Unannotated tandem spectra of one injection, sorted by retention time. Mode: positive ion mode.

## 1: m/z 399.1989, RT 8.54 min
[397.287,10000]
[397.251,2917]
[396.312,2241]
[393.030,2293]
[362.354,2293]
[355.255,3387]
[323.252,2189]
[307.680,3126]
[300.136,4270]
[281.208,2396]
[272.166,2344]
[264.919,2606]
[243.068,2448]
[231.083,2189]
[224.886,2083]
[215.042,2293]
[172.863,2552]
[156.141,2969]
[151.093,2448]
[149.095,2500]
[137.082,2293]
[100.074,2917]

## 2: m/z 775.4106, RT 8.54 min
[773.493,856]
[773.313,452]
[772.482,597]
[771.489,818]
[688.767,414]
[644.187,433]
[610.809,452]
[497.233,414]
[461.099,424]
[457.273,385]
[403.216,424]
[402.350,395]
[401.206,1136]
[400.210,2666]
[399.208,10000]
[397.279,385]
[388.862,529]
[300.144,414]
[265.966,462]
[227.202,481]
[184.002,462]
[156.138,433]

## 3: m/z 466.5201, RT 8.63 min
[464.304,10000]
[463.785,9240]
[463.282,5824]
[449.788,6328]
[444.162,5824]
[422.044,5696]
[419.811,6076]
[411.661,5824]
[404.356,5567]
[403.824,5567]
[383.157,6328]
[333.884,5316]
[297.279,5442]
[279.165,6328]
[243.298,5190]
[240.916,5824]
[226.948,6708]
[215.057,6076]
[185.089,6708]
[149.103,5442]
[120.972,7088]
[107.962,5442]

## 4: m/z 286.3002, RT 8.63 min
[284.329,5511]
[284.286,10000]
[243.245,5769]
[222.986,6667]
[220.940,5640]
[216.047,4487]
[190.995,8204]
[168.818,5382]
[159.116,6280]
[116.105,5640]
[109.060,5769]
[59.013,5769]

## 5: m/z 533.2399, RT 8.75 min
[531.291,1834]
[518.238,1588]
[517.255,1186]
[516.247,2974]
[515.243,10000]
[505.248,1409]
[501.225,1163]
[500.220,2998]
[499.305,1029]
[489.278,1611]
[486.206,1297]
[477.263,1096]
[475.276,1365]
[471.248,1365]
[464.127,1096]
[446.250,1096]
[390.171,1252]
[359.175,1611]
[268.811,1141]
[251.150,1767]
[225.141,1118]
[119.090,1118]

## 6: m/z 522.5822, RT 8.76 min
[520.589,6156]
[520.333,5963]
[495.315,7500]
[480.852,7696]
[409.319,7889]
[387.236,10000]
[344.219,6733]
[333.274,7696]
[331.213,6922]
[288.920,8081]
[272.144,9037]
[270.317,8459]
[263.134,8652]
[221.136,7115]
[187.158,8274]
[177.110,6922]
[135.074,7696]
[129.978,7307]

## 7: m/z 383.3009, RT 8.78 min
[381.293,10000]
[381.227,5693]
[367.341,6304]
[342.271,5693]
[332.220,6461]
[313.320,5538]
[313.195,5230]
[311.178,6304]
[306.267,8306]
[302.220,6461]
[297.179,5693]
[296.205,6304]
[290.227,6921]
[283.254,8458]
[272.068,5693]
[214.252,6461]
[214.124,5844]
[197.075,6612]
[188.230,6304]
[177.131,7538]
[156.095,6153]
[148.115,7381]

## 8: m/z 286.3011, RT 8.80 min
[284.736,1032]
[284.333,1290]
[284.292,10000]
[284.233,1290]
[284.102,1089]
[283.985,1032]
[277.710,1576]
[254.126,1519]
[244.264,1634]
[227.244,1290]
[217.108,1778]
[213.164,1175]
[204.851,1118]
[201.984,1232]
[197.069,1376]
[157.991,1261]
[130.152,1261]

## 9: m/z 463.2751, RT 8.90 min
[461.373,7224]
[461.339,6479]
[460.395,7037]
[460.318,10000]
[447.293,6479]
[447.263,7037]
[446.245,7224]
[425.269,8146]
[424.280,6667]
[407.698,6854]
[407.212,6854]
[383.426,7037]
[383.220,7224]
[337.176,6667]
[317.233,6667]
[242.275,8146]
[231.080,6854]
[214.235,7037]
[121.060,8333]

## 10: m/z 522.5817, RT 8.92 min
[520.573,4329]
[520.381,6566]
[520.331,5372]
[519.174,6123]
[486.801,6418]
[479.020,5523]
[467.808,7317]
[448.362,5671]
[406.874,5372]
[394.926,6566]
[392.324,8357]
[389.860,7317]
[388.839,7612]
[373.710,6123]
[361.241,7317]
[327.204,5523]
[289.143,5671]
[271.310,5969]
[270.312,10000]
[184.878,5969]
[177.107,5969]
[164.106,6123]

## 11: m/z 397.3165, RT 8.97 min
[395.205,5626]
[394.435,5782]
[394.211,7034]
[377.296,5782]
[362.198,9534]
[355.171,6095]
[354.272,7656]
[343.299,7344]
[338.115,5939]
[335.274,5782]
[334.913,7656]
[331.701,9221]
[323.258,7816]
[320.284,6252]
[310.974,6565]
[264.951,5626]
[231.083,6252]
[221.076,7969]
[199.111,6878]
[199.077,6878]
[139.965,8129]
[137.023,10000]

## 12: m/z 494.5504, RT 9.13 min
[492.478,10000]
[492.305,6405]
[491.365,6405]
[491.286,5311]
[491.233,6090]
[491.193,7342]
[490.492,5937]
[457.120,8279]
[456.329,7027]
[425.313,5468]
[415.291,7811]
[395.171,6559]
[356.907,7185]
[327.935,6716]
[320.844,6559]
[289.915,5468]
[288.925,4685]
[285.022,5622]
[284.303,5779]
[270.314,7027]
[226.949,9369]
[186.209,8432]

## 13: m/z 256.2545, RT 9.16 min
[239.156,3424]
[238.248,10000]
[230.875,4056]
[214.130,3964]
[148.096,3964]
[120.990,4143]
[98.096,5498]
[87.115,4235]

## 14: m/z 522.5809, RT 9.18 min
[520.580,10000]
[519.352,3280]
[506.535,3280]
[486.279,2890]
[475.285,2890]
[473.911,3671]
[465.316,4375]
[444.267,3438]
[432.279,2890]
[388.854,2890]
[369.929,3905]
[320.853,4062]
[317.910,4454]
[288.933,3984]
[185.880,3516]
[177.060,3280]
[129.980,3280]

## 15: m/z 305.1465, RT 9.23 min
[303.140,8401]
[303.099,9000]
[269.082,7401]
[263.974,8198]
[263.890,7401]
[231.949,8000]
[227.164,10000]
[226.124,7802]
[201.156,7198]
[200.975,9198]
[199.027,7401]
[187.147,8802]
[165.119,8000]
[149.015,7198]
[129.980,7401]
[109.100,8802]
[97.987,7000]

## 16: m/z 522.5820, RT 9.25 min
[520.575,10000]
[520.469,3820]
[520.404,3637]
[503.337,4548]
[482.350,4092]
[478.750,4184]
[478.280,3820]
[463.226,3909]
[455.267,3909]
[437.213,4001]
[425.231,3545]
[369.975,4092]
[352.806,3545]
[340.161,4184]
[325.657,4728]
[320.874,4728]
[270.311,6641]
[208.129,4273]
[198.921,4636]
[164.897,3545]
[153.162,3729]
[123.120,3545]

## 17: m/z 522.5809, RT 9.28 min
[520.576,10000]
[519.536,4568]
[519.372,5653]
[505.464,4459]
[475.701,4568]
[462.369,5326]
[462.258,4894]
[440.252,4677]
[388.842,5218]
[366.187,5109]
[359.257,5544]
[299.217,4350]
[288.918,5979]
[283.260,4894]
[270.316,4350]
[270.278,4459]
[216.923,6088]
[205.104,5326]
[189.162,4350]
[184.887,4785]
[173.078,5000]
[133.080,4785]

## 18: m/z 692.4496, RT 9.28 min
[690.517,4944]
[689.442,5177]
[688.457,5061]
[661.641,5532]
[642.157,5766]
[639.386,4944]
[609.015,4944]
[492.871,5061]
[416.871,4944]
[385.228,5882]
[338.112,7414]
[291.113,5061]
[266.203,5411]
[251.260,5177]
[248.130,5766]
[226.952,10000]
[202.978,5294]
[201.170,6471]
[191.130,7059]
[184.891,7414]
[159.971,5294]
[158.988,7530]

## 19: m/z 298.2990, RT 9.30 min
[296.287,546]
[280.304,693]
[258.258,590]
[257.265,5840]
[256.261,10000]
[252.160,590]
[243.121,870]
[238.247,767]
[230.989,708]
[195.082,663]
[184.888,634]
[163.097,723]
[162.904,679]
[133.091,797]

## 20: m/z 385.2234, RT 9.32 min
[383.437,4815]
[383.391,9508]
[383.364,4939]
[383.298,3952]
[383.260,4569]
[383.207,7284]
[382.431,10000]
[371.219,5185]
[342.201,4444]
[341.727,6792]
[330.340,5556]
[309.215,5310]
[273.020,4322]
[239.956,5431]
[237.168,4815]
[212.867,4569]
[201.156,4322]
[177.109,9137]
[160.132,6914]
[136.119,5310]
[117.072,5061]

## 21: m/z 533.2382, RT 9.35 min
[531.395,7131]
[531.334,9827]
[530.336,6176]
[530.193,4261]
[506.272,5307]
[505.257,10000]
[494.348,4347]
[477.287,4523]
[475.236,6089]
[473.230,3565]
[461.266,4347]
[439.780,4088]
[435.255,3740]
[411.984,4088]
[395.231,3479]
[394.210,4000]
[387.200,4261]
[375.246,4261]
[340.884,4000]
[263.931,3740]
[253.191,5130]
[173.073,6699]

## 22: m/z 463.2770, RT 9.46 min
[460.496,7001]
[442.443,7200]
[413.849,8401]
[393.207,7602]
[357.810,7999]
[338.171,7398]
[334.211,7800]
[327.956,9201]
[261.216,10000]
[245.984,7200]
[242.288,8197]
[177.112,8197]
[166.011,8600]
[127.141,7200]
[125.129,7800]

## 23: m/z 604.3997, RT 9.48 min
[602.381,7245]
[595.898,10000]
[529.112,7588]
[523.623,8280]
[516.338,6553]
[431.268,7245]
[405.285,8280]
[402.178,6553]
[401.934,6728]
[361.203,8798]
[359.137,7416]
[262.911,6899]
[261.255,7930]
[240.135,7763]
[238.148,7930]
[228.010,7588]
[226.946,7245]
[205.124,6553]
[174.140,6728]
[172.113,7588]
[129.983,7930]
[128.947,9482]

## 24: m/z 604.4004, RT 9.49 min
[602.490,4087]
[602.460,3652]
[602.368,7655]
[578.214,3828]
[517.375,3565]
[505.774,3828]
[399.313,3565]
[398.880,3565]
[336.953,4347]
[319.221,3652]
[314.844,4260]
[312.179,4174]
[311.206,4260]
[295.175,4087]
[286.311,4087]
[285.157,3565]
[282.163,4436]
[275.126,3828]
[265.976,4782]
[262.932,10000]
[257.143,3565]
[199.126,4087]

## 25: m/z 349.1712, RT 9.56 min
[347.245,8092]
[347.165,10000]
[347.123,4881]
[331.713,4165]
[310.291,4640]
[309.033,4640]
[305.927,5713]
[281.919,4640]
[278.896,6544]
[272.278,5000]
[203.109,5119]

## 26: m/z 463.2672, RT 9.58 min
[461.365,4428]
[461.202,5285]
[460.237,7288]
[459.460,5572]
[447.434,5999]
[444.317,5285]
[424.321,7143]
[420.288,6144]
[405.374,5430]
[403.241,5999]
[393.205,4286]
[388.874,5859]
[360.092,5142]
[352.847,5430]
[307.712,5285]
[303.152,6429]
[242.280,5714]
[184.886,5142]
[158.965,10000]
[109.096,6574]

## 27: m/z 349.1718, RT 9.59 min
[347.265,6316]
[347.141,5965]
[347.064,7374]
[305.154,6842]
[281.912,9127]
[280.891,6494]
[270.288,8070]
[259.896,6668]
[247.163,7196]
[236.121,6668]
[227.167,7196]
[218.165,9652]
[184.888,8070]
[108.079,10000]

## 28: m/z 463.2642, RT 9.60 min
[457.912,5582]
[438.855,4534]
[429.267,4767]
[424.333,7677]
[424.271,4884]
[423.358,6048]
[423.309,5233]
[418.278,4534]
[389.726,5928]
[373.229,5815]
[363.275,4884]
[358.850,5928]
[271.254,5582]
[271.143,5928]
[270.237,6161]
[262.917,6161]
[250.217,4767]
[242.274,10000]
[242.209,5815]
[221.132,4418]
[173.080,4304]
[129.051,6627]

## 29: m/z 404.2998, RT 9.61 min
[402.346,9030]
[401.337,10000]
[401.261,1930]
[384.337,1841]
[369.317,1885]
[362.684,1972]
[353.180,2719]
[347.721,1972]
[347.046,1885]
[313.831,2411]
[269.801,1972]
[265.970,2937]
[265.947,2324]
[261.265,1885]
[253.185,1885]
[230.152,1930]
[226.946,2193]
[163.118,2193]
[158.963,2235]
[147.078,2104]
[136.086,1885]
[121.103,1841]

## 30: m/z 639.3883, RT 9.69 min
[637.304,10000]
[623.364,2021]
[619.299,3481]
[587.282,2957]
[587.247,1872]
[579.290,2770]
[564.252,1984]
[560.273,5203]
[559.267,7489]
[521.276,1947]
[515.232,2171]
[503.241,2994]
[470.836,1797]
[466.303,1984]
[432.333,1722]
[311.923,2284]
[294.793,1947]
[293.207,2657]
[231.074,1797]
[226.947,2657]
[174.093,1759]
[158.963,1759]

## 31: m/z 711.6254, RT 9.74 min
[709.402,1244]
[708.485,663]
[707.429,696]
[578.860,680]
[523.590,647]
[467.282,746]
[424.910,713]
[389.231,696]
[385.228,912]
[368.318,3716]
[367.315,10000]
[367.254,812]
[362.331,1011]
[345.109,779]
[319.900,713]
[308.064,647]
[294.932,1144]
[294.208,763]
[226.949,1775]
[216.249,680]
[200.944,713]
[157.059,647]

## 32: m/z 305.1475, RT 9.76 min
[303.223,4394]
[303.137,10000]
[303.102,9448]
[277.156,4067]
[238.902,10000]
[149.129,5276]

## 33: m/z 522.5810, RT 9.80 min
[520.834,4034]
[520.566,5042]
[519.347,3529]
[519.160,4537]
[508.431,5295]
[504.695,4119]
[504.348,3613]
[502.060,3529]
[485.344,4200]
[480.519,3613]
[478.858,4200]
[474.821,4200]
[457.929,4284]
[455.294,4284]
[453.913,3866]
[356.914,3613]
[270.313,10000]
[253.141,4368]
[229.069,3782]
[185.888,3529]
[182.896,3613]
[127.148,3866]

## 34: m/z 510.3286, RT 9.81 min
[508.578,10000]
[508.331,1605]
[507.795,1478]
[507.570,652]
[507.339,1558]
[507.297,1304]
[504.785,1160]
[502.435,652]
[499.853,1017]
[499.346,1431]
[481.366,636]
[446.896,699]
[441.304,731]
[426.176,699]
[421.214,779]
[327.214,826]
[304.886,843]
[277.024,891]
[226.950,636]
[166.010,636]
[137.016,668]
[133.080,699]

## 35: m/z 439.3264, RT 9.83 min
[437.456,1611]
[437.318,1732]
[437.235,10000]
[435.202,1186]
[404.734,1641]
[382.274,1672]
[374.858,1338]
[362.181,1277]
[360.323,1155]
[315.180,1429]
[288.914,1794]
[283.305,1368]
[254.254,1368]
[238.018,1155]
[227.170,1246]
[227.125,1550]
[226.951,2310]
[217.152,1611]
[174.987,1763]
[167.062,1307]
[158.961,1580]
[127.040,1338]

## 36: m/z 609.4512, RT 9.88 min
[607.365,3412]
[606.468,3256]
[606.385,3412]
[590.594,3799]
[550.605,3566]
[492.553,3953]
[472.897,3256]
[406.953,3256]
[322.246,3799]
[311.221,3722]
[310.202,3722]
[283.260,3566]
[280.227,3412]
[234.109,3335]
[226.952,3256]
[200.948,6824]
[191.198,3722]
[189.088,3256]
[185.891,3256]
[158.960,10000]
[157.118,3256]
[134.009,3179]

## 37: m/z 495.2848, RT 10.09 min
[493.542,2311]
[492.549,3898]
[476.329,2424]
[466.495,1281]
[463.255,1420]
[456.507,1420]
[454.982,1615]
[450.070,1476]
[432.804,1392]
[406.263,1337]
[404.976,1532]
[357.904,1699]
[350.271,1309]
[294.932,2005]
[243.288,1365]
[242.281,1810]
[234.804,1671]
[234.112,1420]
[226.948,10000]
[218.100,1532]
[158.960,2618]
[127.076,1254]

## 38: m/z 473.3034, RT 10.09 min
[471.100,921]
[470.062,829]
[466.289,847]
[441.263,792]
[434.952,921]
[426.899,1068]
[418.253,4622]
[417.253,8599]
[417.074,1086]
[363.204,1086]
[362.193,1621]
[361.192,10000]
[336.839,773]
[307.143,1050]
[306.132,1565]
[305.127,7368]
[286.054,1050]
[251.069,755]
[249.066,4641]
[173.033,1603]
[133.107,755]
[116.049,939]

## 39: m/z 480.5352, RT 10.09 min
[478.758,7500]
[477.292,8664]
[464.511,8997]
[448.775,8997]
[441.330,7167]
[430.934,8332]
[430.397,7167]
[423.161,9667]
[414.268,10000]
[413.257,9335]
[411.265,7833]
[371.132,7167]
[369.339,8831]
[301.151,9335]
[280.300,8831]
[278.102,7999]
[256.299,7500]
[254.282,9834]
[243.291,8498]
[242.278,7001]
[170.963,8165]
[133.077,8332]

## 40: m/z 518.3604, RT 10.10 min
[516.318,835]
[499.210,889]
[475.314,1416]
[474.315,3831]
[473.317,10000]
[456.103,798]
[418.270,853]
[417.242,2522]
[403.852,871]
[403.160,889]
[362.196,2123]
[361.191,6118]
[305.131,3340]
[270.271,1198]
[250.065,835]
[249.066,1161]
[232.122,798]
[229.036,798]
[208.088,762]
[184.885,762]
[177.165,762]
[147.114,781]

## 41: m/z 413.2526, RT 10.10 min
[411.475,10000]
[410.480,8448]
[396.383,2500]
[395.361,1758]
[345.212,3448]
[341.189,2567]
[242.280,3243]
[231.080,4526]
[189.006,2365]
[177.176,2500]
[177.120,2772]
[173.129,3650]
[152.141,2500]
[135.110,2907]
[109.098,3041]
[107.080,2567]

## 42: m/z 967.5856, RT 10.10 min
[577.506,304]
[498.914,403]
[498.304,310]
[497.300,943]
[496.569,701]
[496.303,3455]
[495.568,1725]
[495.297,10000]
[494.566,3921]
[493.588,335]
[493.554,385]
[492.553,788]
[473.304,329]
[226.949,906]
[158.968,354]

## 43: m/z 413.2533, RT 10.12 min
[411.471,6401]
[411.151,3119]
[410.470,9758]
[396.368,3759]
[395.358,4559]
[393.370,3119]
[360.888,3279]
[301.141,4158]
[285.865,3279]
[275.019,3279]
[255.205,3200]
[238.893,3521]
[235.228,3279]
[177.130,4399]
[173.132,3279]
[167.905,3279]
[165.152,3361]
[160.121,5199]
[159.110,3361]
[145.093,3439]
[140.838,3521]
[109.097,10000]

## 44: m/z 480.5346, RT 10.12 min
[478.796,2378]
[478.350,1165]
[478.086,1991]
[477.368,2088]
[477.294,2184]
[475.253,1699]
[465.506,1942]
[462.860,1747]
[457.259,1699]
[442.295,1893]
[441.283,1893]
[413.262,10000]
[411.736,2039]
[354.020,1893]
[347.990,1991]
[299.278,2039]
[288.915,1845]
[271.319,3105]
[254.303,2184]
[247.121,1747]
[241.215,2137]
[229.267,1747]

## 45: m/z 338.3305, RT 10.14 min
[322.316,5643]
[321.310,10000]
[303.302,5837]
[296.294,1983]
[282.272,2234]
[268.251,1396]
[254.236,2514]
[240.235,1816]
[238.229,1649]
[205.192,2234]
[189.041,1452]
[167.169,1396]
[143.145,1424]
[142.116,1816]
[135.112,1620]
[121.096,2626]
[119.988,1341]
[111.116,1396]
[111.077,2094]
[109.100,3017]
[98.093,1927]
[67.891,1676]

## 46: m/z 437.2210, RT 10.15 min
[435.482,6350]
[435.347,6985]
[435.290,8255]
[435.171,7620]
[435.105,6035]
[434.287,7780]
[394.257,6035]
[372.202,5715]
[360.318,7305]
[320.858,8890]
[303.185,6190]
[252.876,10000]
[219.094,9685]
[171.085,7305]
[132.981,8255]

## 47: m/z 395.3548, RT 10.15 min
[393.293,1484]
[393.207,10000]
[392.907,597]
[378.356,597]
[357.147,699]
[293.133,631]
[276.269,734]
[275.277,682]
[267.267,870]
[261.138,682]
[259.113,717]
[258.991,597]
[227.172,614]
[226.952,1433]
[201.071,853]
[159.111,682]
[158.957,614]
[151.095,819]
[145.105,734]
[135.117,1058]
[133.100,631]
[113.092,751]

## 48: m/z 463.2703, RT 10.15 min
[461.761,8392]
[461.430,7500]
[461.368,7145]
[461.218,6964]
[444.362,6250]
[428.223,6964]
[422.288,10000]
[397.235,8217]
[394.210,7145]
[393.218,6783]
[393.188,6250]
[333.203,7500]
[317.895,7500]
[303.140,6428]
[242.277,8217]
[232.123,7500]
[226.968,7319]
[226.941,5714]
[186.083,7855]
[152.068,7681]
[111.044,9283]

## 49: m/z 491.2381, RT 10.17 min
[489.528,1160]
[489.343,939]
[489.251,10000]
[488.362,1077]
[469.308,1105]
[467.361,1049]
[449.332,1022]
[436.194,1049]
[411.456,1022]
[410.335,1298]
[409.322,3398]
[390.324,1132]
[366.702,1049]
[323.198,1188]
[310.873,1132]
[285.079,1298]
[270.308,995]
[249.261,967]
[243.935,967]
[190.880,1077]
[149.125,1160]
[110.102,1546]

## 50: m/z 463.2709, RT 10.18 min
[461.375,4055]
[461.241,3679]
[460.237,3300]
[445.383,3679]
[423.307,10000]
[423.260,3584]
[396.316,3396]
[393.200,3961]
[389.224,3300]
[385.232,4812]
[346.190,3490]
[336.917,3490]
[263.234,4620]
[235.101,3584]
[233.130,4620]
[215.077,3679]
[177.113,5942]

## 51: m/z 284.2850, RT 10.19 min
[278.136,6668]
[271.947,5216]
[268.306,5216]
[267.289,7101]
[266.284,10000]
[245.882,5940]
[243.127,5507]
[217.120,7244]
[215.054,7244]
[202.879,7392]
[184.194,5940]
[111.115,6668]
[98.097,7392]

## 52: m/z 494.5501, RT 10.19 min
[492.779,3898]
[492.548,10000]
[492.286,3814]
[491.249,4151]
[463.788,4067]
[447.230,3474]
[434.185,3221]
[430.907,7375]
[427.245,3221]
[411.327,3474]
[408.788,3221]
[362.924,3814]
[359.228,4151]
[338.959,3305]
[312.831,3474]
[289.208,3730]
[254.286,3558]
[249.198,4831]
[226.950,10000]
[220.139,3645]
[122.098,3474]
[103.885,3983]

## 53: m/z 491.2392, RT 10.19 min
[489.409,1155]
[489.256,10000]
[469.360,1221]
[453.324,1585]
[452.405,1816]
[451.331,1188]
[425.224,1320]
[425.142,1518]
[420.247,1419]
[409.330,2509]
[362.176,1386]
[355.030,1782]
[354.266,1452]
[323.331,1320]
[312.352,1749]
[288.920,1386]
[270.326,1585]
[252.882,1320]
[226.948,1320]
[208.937,1188]
[201.862,1155]
[152.923,1188]

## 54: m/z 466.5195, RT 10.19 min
[464.452,2792]
[464.312,5520]
[464.280,6169]
[464.165,2662]
[463.779,10000]
[463.282,5520]
[441.352,2338]
[421.309,3182]
[393.220,2402]
[332.017,2532]
[283.177,2728]
[266.954,2402]
[266.841,2402]
[265.964,4416]
[263.163,2338]
[242.281,2402]
[215.086,2532]
[197.973,2468]
[141.124,2792]
[129.987,4416]
[105.067,3117]
[97.100,2792]

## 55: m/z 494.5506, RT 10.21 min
[492.551,10000]
[492.488,5904]
[492.413,3265]
[453.278,3404]
[450.346,2779]
[427.863,3890]
[427.266,2986]
[426.805,2847]
[423.244,2847]
[383.212,2779]
[362.924,3196]
[242.283,4306]
[242.251,4237]
[232.041,2779]
[230.107,2986]
[226.948,7014]
[189.118,3265]
[188.096,3683]
[177.108,3404]
[170.919,3333]
[158.968,3404]
[147.071,2847]

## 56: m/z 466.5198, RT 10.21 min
[464.777,4827]
[464.290,5000]
[464.178,3535]
[463.809,3879]
[463.775,3794]
[463.277,10000]
[449.383,3362]
[431.853,4140]
[431.084,3709]
[428.276,3621]
[427.289,3191]
[425.297,3621]
[404.457,3191]
[403.153,3362]
[386.230,3191]
[332.819,3879]
[270.236,3105]
[265.954,5346]
[261.088,3105]
[214.249,3535]
[156.075,4312]
[133.982,3105]

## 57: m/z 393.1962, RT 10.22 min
[391.355,5385]
[391.311,4307]
[391.265,6155]
[391.163,5537]
[358.824,7075]
[352.952,6770]
[326.226,6310]
[318.308,5537]
[259.951,6155]
[254.870,7385]
[239.113,10000]
[239.039,8155]
[195.119,5385]
[191.100,5690]
[159.114,6770]
[149.023,8310]
[99.042,5690]

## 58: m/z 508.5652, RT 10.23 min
[506.706,6772]
[505.841,7741]
[505.465,6938]
[502.927,6772]
[499.153,6938]
[489.475,7580]
[481.389,6772]
[475.312,7259]
[447.807,6772]
[438.230,8549]
[425.166,6938]
[422.208,8068]
[375.216,7099]
[360.100,8068]
[356.896,10000]
[327.280,6938]
[266.285,9191]
[252.869,6611]
[226.952,7420]
[221.147,6611]
[187.104,7099]
[155.065,7259]

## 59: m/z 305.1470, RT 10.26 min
[303.235,3277]
[303.133,10000]
[303.095,3016]
[275.199,3535]
[274.144,3621]
[240.281,5516]
[238.912,4656]
[206.132,3793]
[193.072,3016]
[155.102,4570]
[139.075,4223]
[136.828,3707]
[111.115,3793]

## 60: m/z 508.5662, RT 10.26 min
[506.513,5700]
[505.336,6208]
[494.283,6208]
[452.282,6208]
[449.037,5319]
[442.892,5952]
[438.255,6459]
[392.892,5570]
[376.204,5700]
[375.941,5193]
[307.897,5319]
[306.885,10000]
[303.228,5826]
[286.298,5700]
[284.301,7599]
[270.312,6077]
[262.898,5193]
[256.321,5319]
[256.294,8614]
[245.087,6710]
[215.092,5319]
[155.065,5193]

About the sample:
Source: Cyanobacteria
Acquired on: maXis
Preparation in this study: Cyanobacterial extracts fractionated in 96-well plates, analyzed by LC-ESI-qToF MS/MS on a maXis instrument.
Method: LC-ESI-qToF MS/MS, maXis
Data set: Cyanobacteria
MassIVE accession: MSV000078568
